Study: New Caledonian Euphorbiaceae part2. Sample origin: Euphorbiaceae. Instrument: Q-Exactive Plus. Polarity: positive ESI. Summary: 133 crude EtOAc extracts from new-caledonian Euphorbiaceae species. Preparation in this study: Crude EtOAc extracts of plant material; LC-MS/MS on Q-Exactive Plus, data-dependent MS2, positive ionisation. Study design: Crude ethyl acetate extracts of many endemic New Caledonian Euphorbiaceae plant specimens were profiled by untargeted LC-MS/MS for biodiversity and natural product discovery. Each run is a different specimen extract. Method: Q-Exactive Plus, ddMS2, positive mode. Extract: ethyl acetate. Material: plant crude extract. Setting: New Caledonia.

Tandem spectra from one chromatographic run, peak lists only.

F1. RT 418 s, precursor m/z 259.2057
69.071	26
71.050	21
85.065	24
95.086	18
107.086	19
119.086	36
123.117	33
133.101	24
145.101	32
147.117	17
159.117	34
161.132	24
171.117	17
175.148	100
185.133	19
201.164	32
203.143	15
259.206	49

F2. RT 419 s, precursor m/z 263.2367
57.071	15
67.055	71
69.070	21
79.055	15
81.070	100
83.086	21
93.070	21
95.086	98
107.086	17
109.101	60
121.101	21
123.117	27
133.101	20
135.117	14
147.117	15
161.132	15
245.226	18
263.236	21

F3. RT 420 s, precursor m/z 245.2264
67.055	36
69.071	24
81.070	60
91.055	29
93.070	51
95.086	69
107.086	42
109.101	32
119.086	44
121.101	67
133.101	72
135.117	32
147.117	54
149.132	32
161.132	87
163.148	37
175.148	51
245.226	100

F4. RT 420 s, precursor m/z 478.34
477.334	100
478.337	81

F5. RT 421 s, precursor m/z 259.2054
69.071	36
71.050	23
81.070	20
85.065	24
95.086	25
109.101	20
119.086	42
123.117	43
133.101	32
145.101	32
159.117	39
161.132	28
175.112	20
175.148	100
185.133	22
201.164	38
241.195	20
259.206	62

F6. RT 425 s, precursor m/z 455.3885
69.071	12
81.070	27
93.070	20
95.086	31
107.086	57
109.102	20
119.086	15
121.101	34
123.117	14
133.101	13
135.117	26
147.117	21
149.133	32
163.148	100
189.164	12
201.164	12
203.180	13
269.226	21

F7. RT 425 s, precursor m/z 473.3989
69.070	19
81.070	29
93.070	19
95.086	39
97.102	21
107.086	54
109.101	31
121.101	45
123.117	25
125.096	25
135.117	40
147.117	24
149.133	20
163.148	100
187.148	22
201.164	25
203.179	29
269.226	29

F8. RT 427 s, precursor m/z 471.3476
69.071	9
81.070	12
93.070	8
95.086	20
107.086	14
109.101	15
121.101	10
123.117	8
135.080	8
153.091	14
163.075	16
163.148	11
167.106	8
187.148	14
205.159	14
233.154	100
234.157	11
251.163	9

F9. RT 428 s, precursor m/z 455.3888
63.972	21
81.070	29
93.070	23
95.086	38
107.086	63
109.102	26
119.086	15
121.101	36
123.117	18
133.101	20
135.117	29
147.117	27
149.133	27
163.148	100
187.149	13
203.179	16
217.159	17
269.227	22

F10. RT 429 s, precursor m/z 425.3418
69.071	42
81.070	51
93.070	37
95.086	100
107.086	71
109.101	90
119.086	54
121.101	88
123.117	55
133.101	71
135.117	75
147.117	73
149.132	50
159.117	35
161.133	65
175.148	44
189.164	44
203.179	38

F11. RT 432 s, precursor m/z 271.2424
69.071	12
81.071	20
95.086	33
107.086	19
109.102	57
119.086	13
121.102	19
123.117	18
135.117	11
147.117	12
149.133	26
161.133	27
163.148	30
175.148	33
189.164	19
201.164	24
215.180	28
271.242	100

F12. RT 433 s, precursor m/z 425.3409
69.070	25
81.070	37
83.086	22
93.070	25
95.086	84
107.086	60
109.101	100
119.086	41
121.101	85
123.117	31
133.101	61
135.117	47
147.117	46
149.132	34
161.132	46
175.148	36
189.164	57
201.163	30

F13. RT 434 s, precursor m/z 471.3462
69.070	11
81.070	24
93.070	19
95.086	25
107.086	58
109.101	16
119.086	7
121.101	30
123.117	12
133.101	9
135.117	16
137.132	6
147.117	19
149.133	16
159.117	7
163.148	100
164.152	8
201.164	10

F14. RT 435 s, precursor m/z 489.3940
69.070	18
81.070	27
93.070	18
95.086	31
97.065	13
97.102	16
107.086	55
109.102	29
119.086	13
121.101	35
123.117	22
125.096	14
135.117	20
147.117	24
149.132	13
163.148	100
181.158	18
201.164	19

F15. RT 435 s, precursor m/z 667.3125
63.944	5
459.215	6
460.224	7
461.232	11
462.237	2
473.233	7
487.250	4
515.243	2
533.256	6
547.271	2
575.265	4
579.299	3
593.274	7
607.291	100
608.294	24
635.285	5
639.313	2
667.312	35

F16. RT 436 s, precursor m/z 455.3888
69.071	9
81.071	15
83.086	5
85.065	100
93.070	13
95.086	19
105.070	4
107.086	33
109.102	12
119.086	6
121.101	19
123.117	7
133.101	6
135.117	12
147.117	12
149.133	12
161.133	5
163.148	52

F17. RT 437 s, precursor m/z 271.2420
69.071	40
81.070	60
93.070	48
95.086	73
105.070	48
107.086	61
109.101	53
119.086	45
121.101	47
123.117	68
133.101	56
135.117	71
147.117	42
161.133	42
173.133	47
187.148	77
215.179	60
271.242	100

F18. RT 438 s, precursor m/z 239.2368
55.055	15
57.071	100
58.074	3
63.899	5
63.902	10
67.055	31
69.070	25
71.086	63
81.070	38
83.086	26
85.065	3
85.102	29
89.060	4
95.086	60
97.102	11
109.101	18
123.117	6
135.117	3

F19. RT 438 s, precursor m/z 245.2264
69.071	20
81.070	23
95.086	41
107.086	24
109.102	39
119.086	20
121.101	34
123.117	31
133.101	20
135.117	37
147.117	21
149.133	36
161.133	33
163.148	43
175.148	52
189.164	58
203.179	25
245.226	100

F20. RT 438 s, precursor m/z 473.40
69.071	50
81.070	59
85.065	95
93.070	38
95.086	91
97.102	42
107.086	89
109.102	100
121.101	87
123.117	47
125.096	49
133.101	37
135.117	63
159.117	38
163.148	94
187.148	38
201.164	43
227.180	37

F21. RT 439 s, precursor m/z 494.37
327.229	1
409.271	4
410.275	3
411.285	1
494.369	100

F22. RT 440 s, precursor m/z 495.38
327.230	1
410.275	1
411.287	3
495.381	100

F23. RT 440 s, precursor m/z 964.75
493.366	100
494.369	45
495.381	35

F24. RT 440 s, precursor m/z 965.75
493.366	47
494.369	41
495.381	100
496.385	15

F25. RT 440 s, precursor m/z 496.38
64.047	3
64.051	1
327.232	2
328.234	1
411.287	5
412.291	3
496.386	100

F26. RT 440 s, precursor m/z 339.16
132.996	19
144.996	20
155.017	16
159.012	24
167.017	23
169.032	20
171.012	27
172.991	49
173.028	19
176.986	71
181.032	16
183.048	16
187.007	60
189.006	21
191.002	100
201.023	22
205.017	21
227.038	27

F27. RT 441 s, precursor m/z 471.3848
81.071	17
93.071	15
95.086	22
97.102	12
107.086	45
109.102	18
111.081	14
119.086	15
121.102	23
123.117	14
125.096	14
133.101	13
135.117	17
147.117	14
159.118	11
163.149	100
181.159	18
201.164	12

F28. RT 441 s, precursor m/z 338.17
131.001	22
143.001	20
155.000	19
157.016	27
165.021	19
167.037	21
169.016	25
170.996	46
171.032	19
174.990	60
176.986	22
185.011	49
187.007	20
189.006	100
191.001	35
199.027	21
203.022	21
225.042	22

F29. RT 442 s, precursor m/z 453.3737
69.070	8
81.070	19
93.070	21
95.086	19
107.086	58
109.101	13
111.081	7
119.086	9
121.101	25
123.117	11
135.117	16
147.117	13
149.132	19
151.148	8
159.117	8
163.148	100
164.152	9
201.164	9

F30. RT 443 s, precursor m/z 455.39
81.070	23
93.070	20
95.086	32
107.086	55
109.101	22
119.086	18
121.101	36
123.117	16
135.117	27
147.117	20
149.132	36
159.117	15
163.148	100
187.148	13
201.164	15
213.164	20
227.179	17
269.226	21

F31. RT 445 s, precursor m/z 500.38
65.881	3
125.058	3
126.065	7
135.079	6
193.120	9
194.128	20
261.183	8
329.245	3
347.255	11
348.258	5
399.287	100
400.290	53
401.297	5
467.349	66
468.353	44
469.357	3
481.364	3
500.379	30

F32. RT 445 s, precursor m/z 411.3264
64.081	41
81.070	32
95.086	71
99.081	100
107.086	41
109.101	73
121.101	60
123.117	31
133.101	45
135.117	46
145.101	30
147.117	35
161.133	34
173.132	37
187.148	44
201.164	28
313.253	62
393.314	58

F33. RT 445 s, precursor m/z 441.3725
64.090	23
69.070	36
81.070	64
95.086	100
107.086	42
109.102	65
119.086	31
121.101	53
123.117	42
133.101	31
135.117	52
137.133	65
147.117	34
149.133	29
161.133	25
175.148	23
189.164	30
441.378	23

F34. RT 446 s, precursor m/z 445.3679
81.070	45
95.086	81
97.065	26
107.086	38
109.101	51
119.086	34
121.101	48
123.117	41
133.101	30
135.117	47
159.117	42
161.133	25
163.148	24
175.148	28
189.164	29
191.179	100
201.164	52
219.174	29

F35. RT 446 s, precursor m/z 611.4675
67.055	71
69.071	43
79.055	50
81.070	100
93.070	70
95.086	99
105.070	45
107.086	60
109.102	55
119.086	52
121.101	51
131.086	40
133.101	53
135.117	49
145.101	46
147.117	52
159.117	48
161.132	38

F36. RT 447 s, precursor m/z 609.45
67.055	69
69.070	43
79.055	38
81.070	100
93.070	56
95.086	100
105.070	36
107.086	45
109.101	48
119.086	47
121.101	49
133.101	49
145.101	51
159.117	38
171.117	41
183.117	39
185.132	37
197.132	38

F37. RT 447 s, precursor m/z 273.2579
69.071	45
81.070	74
93.070	33
95.086	100
107.086	62
109.102	97
121.101	73
123.117	69
135.117	57
137.133	29
147.117	34
149.133	89
161.133	57
163.148	52
189.164	45
203.180	37
217.195	49
273.258	47

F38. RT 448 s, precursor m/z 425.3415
69.070	48
81.070	53
95.086	100
107.086	53
109.101	97
119.086	61
121.101	61
123.117	54
133.101	40
135.117	55
137.132	33
147.117	39
149.132	37
161.132	36
173.132	34
227.179	32
269.226	50
283.242	47

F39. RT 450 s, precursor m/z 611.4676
67.055	69
69.071	34
79.055	45
81.070	100
93.070	71
95.086	90
107.086	60
109.102	52
119.086	54
121.101	56
131.086	40
133.101	52
135.117	38
145.101	43
147.117	44
159.117	41
161.133	39
173.133	40

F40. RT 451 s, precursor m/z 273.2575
69.070	45
81.070	70
93.070	31
95.086	100
107.086	66
109.101	87
121.101	69
123.117	68
135.117	54
147.117	33
149.132	90
161.132	54
163.148	61
175.148	31
189.163	40
203.180	32
217.195	40
273.258	48

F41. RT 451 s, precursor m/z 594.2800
64.048	3
433.242	3
447.217	5
459.217	4
460.225	16
461.230	17
462.236	7
473.233	2
492.254	4
493.257	3
505.220	9
506.221	4
533.255	100
534.258	63
535.260	7
564.236	3
565.277	3
594.279	52

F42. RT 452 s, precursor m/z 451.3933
69.071	30
81.070	61
83.086	32
95.086	97
107.086	60
109.102	100
119.086	35
121.101	76
123.117	61
133.101	35
135.117	48
147.117	42
149.133	37
161.133	56
163.148	35
175.148	44
189.164	49
231.211	44

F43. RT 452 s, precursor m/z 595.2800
64.045	3
447.212	3
448.220	4
460.222	5
461.229	15
462.235	14
463.240	4
474.239	3
488.256	3
493.259	4
506.223	10
533.256	8
534.258	100
535.261	39
536.264	3
565.240	4
566.281	3
595.282	36

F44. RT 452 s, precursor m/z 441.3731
55.055	30
57.071	38
69.070	50
81.070	59
83.086	51
93.070	29
95.086	100
107.086	48
109.101	79
119.085	36
121.101	60
123.117	47
133.101	39
135.117	45
147.117	37
149.132	35
161.132	36
175.148	28

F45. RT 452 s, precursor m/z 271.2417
81.071	20
95.086	32
105.070	15
109.102	38
121.102	15
123.117	33
133.101	25
135.117	18
137.133	30
147.117	33
149.133	21
161.133	36
163.149	17
175.148	46
189.164	15
201.164	16
215.180	19
271.242	100

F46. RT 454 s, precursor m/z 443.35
69.070	24
81.070	38
95.086	69
107.086	40
109.101	67
119.086	37
121.101	47
123.117	31
133.101	35
135.117	44
147.117	40
149.132	36
159.117	26
163.148	42
177.127	24
189.164	31
191.179	100
205.158	25

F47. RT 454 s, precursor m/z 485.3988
69.070	52
81.070	37
95.086	67
97.065	31
107.086	73
109.101	53
111.081	34
119.086	36
121.101	68
123.117	34
125.096	37
133.101	32
135.117	48
140.082	64
161.132	29
177.164	100
195.174	38
201.164	41

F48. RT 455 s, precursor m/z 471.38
69.070	74
81.070	73
83.086	51
95.086	97
97.102	47
107.086	89
109.101	99
119.086	61
121.101	100
123.117	68
133.101	50
135.117	66
147.117	62
149.133	53
159.117	35
161.132	46
163.112	48
163.148	47

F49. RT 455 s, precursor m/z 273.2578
69.070	26
81.070	24
83.086	10
93.070	12
95.086	31
107.086	25
109.101	28
121.101	21
123.117	13
135.117	16
149.132	42
161.133	10
163.148	100
177.164	10
191.179	12
203.179	11
217.195	10
273.257	14

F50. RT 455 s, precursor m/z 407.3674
69.070	42
81.070	63
95.086	97
107.086	52
109.101	100
119.086	38
121.101	55
123.117	42
133.101	34
135.117	47
147.117	45
149.132	35
159.117	35
161.133	40
187.148	32
189.164	38
201.164	37
407.368	38

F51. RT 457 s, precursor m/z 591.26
63.887	5
459.218	2
472.223	3
473.231	4
475.254	2
477.227	3
485.234	2
487.250	5
490.237	2
503.207	3
503.246	3
515.245	2
531.239	80
532.242	21
562.221	4
563.271	3
591.260	100

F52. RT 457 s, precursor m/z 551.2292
405.207	8
419.222	4
420.230	100
421.234	18
424.227	5
447.217	11
452.220	48
453.223	8
464.221	25
465.222	5
477.190	9
479.245	5
491.207	51
492.214	31
493.218	5
505.221	3
507.241	5
551.227	6

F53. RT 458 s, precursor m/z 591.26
460.216	4
472.225	4
473.233	8
474.239	6
475.252	4
477.226	4
487.251	8
488.252	6
490.235	4
503.207	5
504.214	4
531.239	79
532.243	83
533.250	22
562.219	4
563.226	3
564.273	4
591.260	100

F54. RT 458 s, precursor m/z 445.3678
81.070	42
95.086	87
107.086	41
109.101	77
119.086	39
121.101	55
123.081	28
123.117	39
133.101	43
135.117	83
145.101	37
147.117	30
159.117	43
175.148	47
189.164	34
191.179	100
201.164	87
219.174	57

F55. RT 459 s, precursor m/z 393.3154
57.071	21
64.072	11
69.070	100
81.070	29
83.086	24
95.086	36
107.086	10
109.101	23
121.101	10
123.117	12
147.117	13
209.132	14
221.133	11
223.148	12
227.143	20
241.159	13
249.163	16
267.174	17

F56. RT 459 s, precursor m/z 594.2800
433.241	2
447.215	3
460.225	10
461.231	14
462.236	6
492.252	2
505.217	4
506.223	2
533.254	100
534.257	62
535.260	6
565.286	3
594.278	22

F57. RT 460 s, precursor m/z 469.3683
55.055	22
69.070	48
81.070	31
83.086	43
95.086	76
97.102	29
107.086	39
109.102	100
119.086	24
121.101	48
123.117	39
133.101	23
135.117	38
149.133	25
201.127	19
203.143	24
217.122	22
253.159	24

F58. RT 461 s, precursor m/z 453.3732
69.070	23
81.070	19
95.086	26
107.086	24
109.102	27
121.101	28
123.117	20
135.080	26
135.117	19
149.096	25
151.112	22
161.132	20
163.112	33
177.127	31
205.159	23
355.263	26
383.294	23
453.374	100

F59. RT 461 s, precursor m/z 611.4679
67.055	72
69.070	56
79.055	45
81.070	100
83.086	41
93.070	55
95.086	89
107.086	62
109.101	52
119.086	50
121.101	57
131.086	44
133.101	44
145.101	55
157.101	41
159.117	49
171.117	40
185.133	45

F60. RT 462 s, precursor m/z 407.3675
69.070	45
81.070	61
95.086	100
107.086	41
109.101	87
119.086	36
121.101	50
123.117	45
135.117	53
137.133	42
149.132	33
159.117	34
161.132	46
173.132	33
175.148	40
187.148	52
189.164	34
407.367	49
